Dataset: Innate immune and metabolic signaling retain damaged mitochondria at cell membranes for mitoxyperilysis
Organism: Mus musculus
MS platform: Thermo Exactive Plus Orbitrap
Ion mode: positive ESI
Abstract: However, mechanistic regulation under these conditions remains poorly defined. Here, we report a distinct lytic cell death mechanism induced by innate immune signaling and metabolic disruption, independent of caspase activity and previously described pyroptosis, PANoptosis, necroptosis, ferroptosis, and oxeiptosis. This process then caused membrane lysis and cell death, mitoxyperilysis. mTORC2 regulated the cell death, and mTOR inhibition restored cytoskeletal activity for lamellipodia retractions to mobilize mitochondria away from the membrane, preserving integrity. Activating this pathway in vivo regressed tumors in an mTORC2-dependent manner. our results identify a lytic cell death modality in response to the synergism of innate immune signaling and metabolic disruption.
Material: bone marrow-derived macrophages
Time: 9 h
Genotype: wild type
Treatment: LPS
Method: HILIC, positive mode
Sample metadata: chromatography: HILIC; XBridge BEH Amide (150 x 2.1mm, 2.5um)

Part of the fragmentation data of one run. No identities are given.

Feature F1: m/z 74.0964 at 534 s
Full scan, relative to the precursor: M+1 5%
{74.0964|1.00}

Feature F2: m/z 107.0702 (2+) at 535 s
{50.0602|0.02,54.6161|0.03,56.6196|0.02,58.2719|0.02,58.4727|0.03,62.6266|0.03,62.9256|0.02,63.0442|0.04,63.8527|0.03,66.0341|0.21,70.2783|0.03,74.5188|0.03,75.1890|0.02,79.0542|0.06,79.7235|0.03,80.0628|0.03,80.4411|0.02,81.8919|0.02,84.9304|0.03,88.1952|0.03,89.0597|1.00,91.0542|0.20,105.0699|0.04,107.0730|0.13,115.5911|0.03}

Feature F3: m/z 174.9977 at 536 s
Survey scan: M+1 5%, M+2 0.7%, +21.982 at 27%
{62.9819|1.00,72.0808|0.03,87.0263|0.01,88.0216|0.14,119.0856|0.01,130.0323|0.11,131.0083|0.03,132.0445|0.02,156.9874|0.02,174.9979|0.19}

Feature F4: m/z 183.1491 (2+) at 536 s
{58.0654|0.02,70.0652|0.21,72.0808|0.13,74.0964|0.24,81.0700|0.02,84.0808|0.02,87.0917|0.17,95.0855|0.01,96.0808|0.11,97.0648|0.05,97.0761|0.05,97.0841|0.01,98.0964|0.09,110.0965|0.01,111.0917|0.06,112.0758|0.01,112.0951|0.02,112.1121|0.02,114.0914|0.06,120.0808|0.05,122.0965|0.10,123.0804|0.02,124.1122|0.07,125.1074|0.04,126.1277|0.02,138.0913|0.02,139.1230|0.44,140.1069|0.04,140.1263|0.08,141.1023|0.02,142.1227|0.07,148.1122|0.02,165.0658|0.02,165.1387|0.40,166.1416|0.02,183.1493|1.00}

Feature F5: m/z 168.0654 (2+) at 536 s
{67.0543|0.02,70.0652|0.03,71.0685|0.01,72.0808|0.06,73.0841|0.01,94.0651|0.05,96.0808|0.06,97.0842|0.05,98.0964|0.02,99.0998|0.02,106.0653|0.02,113.1154|0.01,122.0601|0.11,122.0964|0.04,123.0998|0.09,124.1121|0.09,125.1074|0.04,125.1154|0.05,126.0914|0.01,150.0550|1.00,150.1277|0.10,151.1311|0.13,168.0656|0.78}

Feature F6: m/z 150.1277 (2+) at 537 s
{56.0497|0.01,58.0654|0.01,67.0544|0.01,70.0652|0.01,72.0807|0.01,79.0541|0.01,94.0651|0.06,95.0855|0.01,96.0807|0.01,105.0699|0.03,106.0651|0.02,107.0855|0.02,108.0807|0.02,109.0886|0.04,120.0808|0.01,121.0886|0.02,122.0601|0.04,122.0965|0.03,134.0963|0.01,135.1042|0.13,148.1121|0.03,150.1277|1.00,168.0659|0.01}

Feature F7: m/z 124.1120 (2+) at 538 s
{55.0546|0.02,56.0498|0.02,68.0496|0.03,69.0701|0.01,70.0652|0.02,79.0542|0.06,80.0494|0.02,81.0699|0.13,82.0651|0.04,83.0604|0.01,94.0651|0.04,95.0729|0.05,96.0808|0.09,107.0855|0.04,109.0887|0.02,122.0965|0.04,124.1121|1.00}

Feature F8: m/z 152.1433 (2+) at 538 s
{58.0654|0.02,67.0544|0.01,70.0652|0.01,72.0808|0.01,79.0542|0.01,81.0699|0.01,82.0652|0.01,94.0651|0.01,96.0809|0.01,107.0855|0.02,108.0807|0.01,109.0761|0.01,109.1012|0.04,110.0965|0.02,122.0965|0.03,123.1043|0.02,124.1122|0.02,135.0917|0.02,135.1168|0.01,150.1278|0.02,152.1434|1.00}

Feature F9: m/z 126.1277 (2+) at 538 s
{55.0546|0.03,56.0498|0.06,58.0654|0.02,67.0544|0.01,68.0496|0.01,69.0700|0.01,70.0652|0.02,71.0856|0.01,72.0808|0.06,79.0543|0.01,81.0699|0.03,82.0651|0.03,83.0855|0.01,84.0808|0.04,85.0760|0.01,96.0808|0.01,97.0886|0.04,98.0964|0.03,109.0760|0.01,109.1012|0.01,126.1278|1.00}

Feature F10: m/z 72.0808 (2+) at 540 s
{55.0545|0.02,57.0576|0.01,72.0808|1.00}

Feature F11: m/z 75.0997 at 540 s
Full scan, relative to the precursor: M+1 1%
{75.0998|1.00}

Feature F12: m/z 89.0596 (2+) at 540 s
{51.6968|0.02,54.7268|0.02,55.0545|0.05,55.8443|0.02,57.7402|0.03,58.0290|0.16,63.9901|0.02,64.0385|0.02,70.7805|0.02,71.0685|0.05,72.0444|0.20,72.0808|0.99,82.1282|0.02,89.0597|1.00,90.7694|0.02,91.6215|0.03,92.1574|0.03}

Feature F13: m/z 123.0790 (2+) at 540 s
{67.0543|0.03,79.0542|0.02,80.0495|0.14,81.0699|0.06,82.0525|1.00,95.0603|0.01,95.0685|0.01,95.0856|0.05,96.0444|0.04,106.0732|0.03,108.0763|0.04,123.0804|0.29}

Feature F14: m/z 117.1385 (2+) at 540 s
{55.0546|0.02,58.0654|0.62,72.0444|0.01,72.0808|0.44,73.0841|0.20,100.0757|0.01,100.1121|1.00,117.1386|0.29}

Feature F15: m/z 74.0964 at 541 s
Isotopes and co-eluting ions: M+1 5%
{74.0964|1.00}

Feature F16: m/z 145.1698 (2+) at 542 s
{57.0702|0.01,58.0654|0.56,62.9292|0.03,72.0808|0.07,73.0841|0.01,86.0600|0.03,89.0596|0.01,100.1120|1.00,101.1154|0.02,121.9661|0.22,128.1434|0.04,145.1699|0.19}

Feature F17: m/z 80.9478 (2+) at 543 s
{51.3299|0.01,53.0389|0.07,54.0342|0.70,54.0860|0.01,55.3189|0.01,56.5849|0.01,63.0541|0.01,65.9037|0.01,66.4413|0.01,67.9612|0.01,70.7790|0.01,78.3115|0.01,79.0543|0.22,80.9479|1.00,86.1692|0.01,99.8603|0.01}

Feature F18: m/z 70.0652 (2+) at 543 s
{53.0025|0.01,53.0389|0.02,55.0420|0.02,68.0496|0.04,70.0652|1.00}

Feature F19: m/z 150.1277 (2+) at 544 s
{56.0498|0.01,58.0654|0.01,67.0544|0.02,70.0652|0.01,79.0542|0.01,94.0651|0.07,95.0856|0.01,96.0807|0.01,105.0700|0.03,106.0651|0.03,107.0855|0.02,108.0808|0.02,109.0887|0.05,120.0808|0.01,121.0887|0.02,122.0601|0.06,122.0965|0.03,134.0965|0.01,135.1043|0.11,148.1121|0.02,150.1278|1.00,168.0655|0.01}

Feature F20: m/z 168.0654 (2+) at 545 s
{67.0543|0.01,70.0652|0.02,72.0808|0.04,73.0841|0.01,94.0651|0.05,96.0807|0.03,97.0842|0.03,98.0965|0.02,106.0652|0.02,122.0600|0.11,122.0964|0.02,123.0997|0.05,124.1121|0.06,125.1075|0.03,125.1153|0.03,150.0550|1.00,150.1278|0.07,151.1311|0.08,168.0655|0.78}

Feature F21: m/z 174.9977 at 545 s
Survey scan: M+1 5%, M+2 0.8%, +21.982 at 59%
{62.9819|1.00,72.0807|0.01,86.0059|0.01,88.0215|0.17,130.0321|0.13,131.0079|0.04,132.0443|0.01,156.9872|0.03,158.0599|0.03,174.9978|0.20}

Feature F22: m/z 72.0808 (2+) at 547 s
{55.0546|0.02,57.0576|0.01,72.0808|1.00}

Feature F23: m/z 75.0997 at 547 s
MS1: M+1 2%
{75.0998|1.00}

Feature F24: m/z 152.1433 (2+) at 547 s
{58.0654|0.02,67.0544|0.01,70.0652|0.01,72.0808|0.01,79.0542|0.01,81.0699|0.01,82.0651|0.01,94.0651|0.01,96.0807|0.02,107.0855|0.02,108.0807|0.01,109.0760|0.02,109.1012|0.03,110.0964|0.02,122.0963|0.03,123.1043|0.03,124.1122|0.02,135.0917|0.02,150.1278|0.02,152.1434|1.00}

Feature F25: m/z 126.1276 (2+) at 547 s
{55.0546|0.04,56.0498|0.06,57.0701|0.01,58.0654|0.01,67.0543|0.01,69.0700|0.01,70.0652|0.02,71.0856|0.01,72.0808|0.06,79.0542|0.01,81.0699|0.03,82.0651|0.03,83.0855|0.01,84.0808|0.05,96.0808|0.01,97.0887|0.04,98.0964|0.04,109.0760|0.01,109.1012|0.01,126.1278|1.00}

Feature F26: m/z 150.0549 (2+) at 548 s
{58.0654|0.03,67.0544|0.05,70.0652|0.03,79.0542|0.03,81.0699|0.02,94.0651|0.24,95.0854|0.03,96.0807|0.02,105.0699|0.12,106.0652|0.09,107.0729|0.02,107.0855|0.06,108.0807|0.07,109.0886|0.14,120.0808|0.02,121.0886|0.07,122.0601|0.20,122.0964|0.11,134.0964|0.03,135.1043|0.37,148.1122|0.08,150.0550|1.00,168.0655|0.04}

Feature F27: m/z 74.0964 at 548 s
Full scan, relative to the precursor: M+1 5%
{74.0964|1.00}

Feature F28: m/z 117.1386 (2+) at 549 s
{55.0546|0.02,58.0654|0.61,72.0445|0.01,72.0808|0.42,73.0842|0.17,100.0758|0.02,100.1121|1.00,117.1386|0.28}

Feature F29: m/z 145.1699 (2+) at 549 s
{57.0702|0.01,58.0654|0.59,62.9293|0.09,72.0808|0.08,86.0600|0.03,89.0596|0.02,100.0757|0.01,100.1121|1.00,101.1155|0.02,103.9555|0.02,121.9662|0.56,128.1434|0.04,145.1700|0.20}

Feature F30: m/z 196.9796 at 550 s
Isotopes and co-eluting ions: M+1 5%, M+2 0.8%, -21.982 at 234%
{58.0654|0.01,62.9819|0.45,70.0652|0.01,72.0808|0.06,80.9479|0.10,86.0964|0.02,98.0964|0.03,100.1121|0.01,111.0916|0.02,124.1121|0.02,126.1277|0.03,130.0002|0.65,140.1433|0.01,152.1434|0.04,152.9899|0.03,154.1594|0.01,171.0004|1.00,179.1546|0.02,196.9798|0.05}

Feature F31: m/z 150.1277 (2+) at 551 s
{58.0653|0.01,67.0543|0.02,70.0651|0.01,79.0542|0.01,94.0651|0.07,95.0855|0.01,96.0807|0.01,105.0699|0.03,106.0651|0.03,107.0855|0.02,108.0808|0.02,109.0886|0.04,120.0805|0.01,121.0886|0.02,122.0600|0.05,122.0964|0.04,134.0963|0.01,135.1042|0.12,148.1120|0.03,150.1277|1.00,168.0654|0.01}

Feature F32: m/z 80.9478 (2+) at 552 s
{51.8521|0.01,52.9220|0.01,53.0389|0.08,54.0342|0.69,64.7653|0.01,79.0542|0.23,80.9479|1.00,85.4637|0.01,85.8958|0.01,90.7145|0.01,91.9510|0.01,93.6219|0.01}

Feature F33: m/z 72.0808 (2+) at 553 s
{55.0546|0.02,57.0576|0.01,72.0808|1.00}

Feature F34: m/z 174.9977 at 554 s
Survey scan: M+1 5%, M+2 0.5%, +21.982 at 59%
{62.9819|1.00,88.0216|0.09,130.0323|0.07,131.0076|0.02,132.0443|0.02,156.9872|0.02,158.0605|0.01,174.9979|0.20}

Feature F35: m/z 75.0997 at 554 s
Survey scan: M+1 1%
{75.0998|1.00}

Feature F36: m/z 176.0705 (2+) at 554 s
{62.9820|0.01,63.9111|0.01,70.0288|0.01,79.0542|0.01,91.0542|0.04,98.0237|0.58,130.0650|0.01,161.1199|0.02,176.0707|1.00}

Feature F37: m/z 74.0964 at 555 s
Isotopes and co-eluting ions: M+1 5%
{74.0964|1.00}

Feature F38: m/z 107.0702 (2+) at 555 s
{52.0025|0.02,52.8175|0.02,63.0442|0.04,67.8505|0.02,71.3619|0.02,73.6928|0.02,74.3343|0.02,79.0542|0.04,88.4173|0.03,89.0597|1.00,91.0542|0.04,97.2033|0.03,98.3897|0.02,99.6310|0.02,107.0730|0.13,116.6628|0.03,117.9844|0.03}

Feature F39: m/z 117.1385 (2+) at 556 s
{55.0545|0.02,58.0654|0.61,72.0444|0.02,72.0808|0.43,73.0841|0.16,100.0757|0.01,100.1121|1.00,117.1386|0.30}

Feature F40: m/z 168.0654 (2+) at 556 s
{67.0544|0.01,70.0652|0.02,72.0808|0.04,94.0651|0.06,96.0808|0.04,97.0841|0.04,98.0965|0.02,99.0999|0.01,106.0652|0.02,122.0601|0.11,122.0964|0.04,123.0997|0.07,124.1121|0.07,125.1074|0.03,125.1154|0.04,150.0550|1.00,150.1278|0.09,151.1310|0.09,168.0656|0.75}
